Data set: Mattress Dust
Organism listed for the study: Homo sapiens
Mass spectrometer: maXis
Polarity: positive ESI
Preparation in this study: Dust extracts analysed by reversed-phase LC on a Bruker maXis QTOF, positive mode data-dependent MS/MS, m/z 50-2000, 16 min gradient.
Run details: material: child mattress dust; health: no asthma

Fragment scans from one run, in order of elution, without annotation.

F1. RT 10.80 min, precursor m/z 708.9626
133.086 -> I=15
144.075 -> I=7
166.087 -> I=6
188.103 -> I=10
708.960 -> I=100

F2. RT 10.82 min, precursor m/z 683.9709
124.083 -> I=29
133.087 -> I=81
134.091 -> I=17
144.077 -> I=100
166.088 -> I=72
177.111 -> I=84
188.099 -> I=20
210.113 -> I=24
221.137 -> I=22
232.125 -> I=29
314.238 -> I=18
333.187 -> I=44
375.202 -> I=17
377.214 -> I=51
378.218 -> I=20
419.235 -> I=26
421.238 -> I=30
465.260 -> I=18
471.320 -> I=18
657.359 -> I=18

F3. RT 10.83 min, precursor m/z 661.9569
133.085 -> I=100
144.077 -> I=43
155.097 -> I=29
166.089 -> I=65
177.111 -> I=88
188.100 -> I=36
210.112 -> I=17
265.165 -> I=21
333.186 -> I=21
375.193 -> I=18
377.216 -> I=34
421.242 -> I=21

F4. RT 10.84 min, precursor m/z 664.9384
117.086 -> I=3
133.085 -> I=7
144.075 -> I=7
166.090 -> I=8
177.110 -> I=9
188.101 -> I=4
221.137 -> I=3
232.128 -> I=2
287.147 -> I=3
333.189 -> I=4
377.210 -> I=3
421.239 -> I=4
664.937 -> I=100

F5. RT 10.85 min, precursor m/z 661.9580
133.087 -> I=100
144.077 -> I=89
155.101 -> I=20
166.089 -> I=77
175.097 -> I=16
177.112 -> I=34
178.117 -> I=18
188.101 -> I=38
210.115 -> I=33
221.137 -> I=33
232.128 -> I=44
276.148 -> I=18
287.143 -> I=18
333.185 -> I=38
375.200 -> I=21
377.213 -> I=39
421.240 -> I=26
455.343 -> I=22
557.418 -> I=18
583.444 -> I=16
657.368 -> I=23
659.469 -> I=20

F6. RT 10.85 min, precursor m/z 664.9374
133.086 -> I=7
144.077 -> I=6
166.090 -> I=4
177.112 -> I=6
188.104 -> I=3
221.135 -> I=4
232.129 -> I=2
333.184 -> I=2
377.213 -> I=2
413.296 -> I=2
419.224 -> I=2
421.237 -> I=2
499.358 -> I=2
664.938 -> I=100

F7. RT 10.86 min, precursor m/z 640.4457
117.093 -> I=26
124.079 -> I=30
133.087 -> I=100
144.077 -> I=75
166.088 -> I=46
169.190 -> I=39
177.111 -> I=66
188.104 -> I=43
210.110 -> I=28
221.136 -> I=45
232.126 -> I=31
333.184 -> I=25
377.212 -> I=70
378.220 -> I=28
421.239 -> I=27
463.250 -> I=28

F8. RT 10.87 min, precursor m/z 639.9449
117.091 -> I=13
133.087 -> I=63
134.087 -> I=15
144.077 -> I=100
166.087 -> I=50
177.111 -> I=77
178.113 -> I=17
188.100 -> I=34
210.115 -> I=50
221.137 -> I=20
289.167 -> I=14
311.293 -> I=13
333.191 -> I=39
341.339 -> I=17
377.209 -> I=25
378.216 -> I=21
399.274 -> I=13
421.239 -> I=39
463.249 -> I=13
501.338 -> I=14

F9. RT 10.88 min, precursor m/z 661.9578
133.087 -> I=74
144.076 -> I=74
166.089 -> I=60
177.114 -> I=100
421.244 -> I=33
659.471 -> I=41

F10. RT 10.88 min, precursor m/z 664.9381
133.085 -> I=11
177.115 -> I=7
664.938 -> I=100

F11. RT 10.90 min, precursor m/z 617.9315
127.155 -> I=11
133.085 -> I=100
144.076 -> I=40
166.090 -> I=29
175.097 -> I=18
177.110 -> I=70
178.114 -> I=17
188.104 -> I=42
199.126 -> I=20
221.137 -> I=35
333.184 -> I=36
375.190 -> I=31
377.211 -> I=23
385.262 -> I=11
419.226 -> I=16
421.240 -> I=19
427.300 -> I=12
441.322 -> I=12
471.318 -> I=16
514.370 -> I=13
613.342 -> I=23
615.439 -> I=18

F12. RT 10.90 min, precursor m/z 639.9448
133.086 -> I=100
144.077 -> I=68
166.088 -> I=67
177.110 -> I=65
188.102 -> I=27
221.139 -> I=39
289.157 -> I=27
311.296 -> I=28
333.188 -> I=55
377.211 -> I=39
441.321 -> I=36
614.337 -> I=24

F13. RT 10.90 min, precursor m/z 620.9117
133.086 -> I=5
134.094 -> I=3
144.076 -> I=9
166.089 -> I=5
177.112 -> I=5
188.101 -> I=6
221.136 -> I=3
333.186 -> I=3
375.197 -> I=2
377.212 -> I=4
421.243 -> I=3
463.244 -> I=3
465.264 -> I=2
513.380 -> I=2
620.911 -> I=100

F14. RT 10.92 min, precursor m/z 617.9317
124.081 -> I=15
133.087 -> I=94
134.095 -> I=18
144.077 -> I=45
155.098 -> I=19
166.091 -> I=61
177.112 -> I=100
221.136 -> I=40
289.160 -> I=33
333.186 -> I=69
377.211 -> I=43
378.225 -> I=19
419.222 -> I=19
421.242 -> I=40
437.233 -> I=17
471.323 -> I=18
507.286 -> I=24
569.304 -> I=17
613.345 -> I=31
615.439 -> I=24

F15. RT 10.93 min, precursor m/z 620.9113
133.087 -> I=3
144.076 -> I=9
166.090 -> I=4
177.110 -> I=3
287.149 -> I=2
289.156 -> I=3
333.183 -> I=3
377.209 -> I=3
569.313 -> I=3
620.910 -> I=100

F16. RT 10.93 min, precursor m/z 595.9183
102.066 -> I=16
124.082 -> I=18
133.087 -> I=100
144.075 -> I=88
166.088 -> I=38
177.111 -> I=85
188.103 -> I=27
210.116 -> I=21
221.137 -> I=43
333.184 -> I=32
334.190 -> I=23
375.195 -> I=17
377.213 -> I=28
378.216 -> I=21
413.279 -> I=19
421.240 -> I=31
484.210 -> I=17
499.363 -> I=15
525.290 -> I=15
558.431 -> I=16

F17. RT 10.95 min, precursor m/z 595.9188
133.086 -> I=100
144.075 -> I=62
155.097 -> I=12
166.089 -> I=47
177.113 -> I=61
178.116 -> I=12
188.103 -> I=23
210.111 -> I=12
221.138 -> I=24
331.165 -> I=16
333.185 -> I=20
377.214 -> I=38
378.221 -> I=13
421.239 -> I=19
463.252 -> I=12
529.386 -> I=12
571.411 -> I=14

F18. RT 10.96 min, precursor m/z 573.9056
133.087 -> I=93
144.076 -> I=100
166.089 -> I=26
177.111 -> I=78
188.101 -> I=24
333.182 -> I=22
377.212 -> I=45
421.240 -> I=42
455.335 -> I=27
543.380 -> I=23
569.305 -> I=38

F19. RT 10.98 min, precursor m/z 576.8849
133.087 -> I=10
144.077 -> I=4
166.089 -> I=4
177.113 -> I=7
210.113 -> I=4
333.186 -> I=3
421.238 -> I=3
576.885 -> I=100

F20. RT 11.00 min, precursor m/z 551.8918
124.082 -> I=33
133.087 -> I=97
144.077 -> I=49
166.087 -> I=78
177.111 -> I=100
178.115 -> I=44
188.101 -> I=69
333.185 -> I=60
377.213 -> I=45
378.220 -> I=31

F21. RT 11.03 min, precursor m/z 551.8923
102.068 -> I=16
133.087 -> I=100
144.077 -> I=38
166.090 -> I=34
177.110 -> I=79
188.102 -> I=17
210.114 -> I=16
221.134 -> I=23
331.170 -> I=21
333.196 -> I=29
421.239 -> I=24
525.283 -> I=17

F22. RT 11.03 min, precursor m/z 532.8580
133.085 -> I=12
144.078 -> I=6
166.088 -> I=6
177.114 -> I=6
532.858 -> I=100

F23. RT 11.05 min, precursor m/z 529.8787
133.087 -> I=46
134.089 -> I=43
144.077 -> I=59
166.090 -> I=27
177.111 -> I=100
331.171 -> I=21
333.179 -> I=35
377.214 -> I=45
421.244 -> I=37
422.253 -> I=22
481.258 -> I=38
485.358 -> I=23
525.289 -> I=64

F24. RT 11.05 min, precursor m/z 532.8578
133.088 -> I=7
144.075 -> I=9
166.092 -> I=11
177.111 -> I=8
526.287 -> I=8
532.858 -> I=100

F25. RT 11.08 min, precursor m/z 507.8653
133.086 -> I=74
144.077 -> I=100
166.091 -> I=52
177.109 -> I=46
377.208 -> I=38
469.350 -> I=29
481.263 -> I=48
482.271 -> I=30

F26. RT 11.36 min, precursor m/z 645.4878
645.488 -> I=100
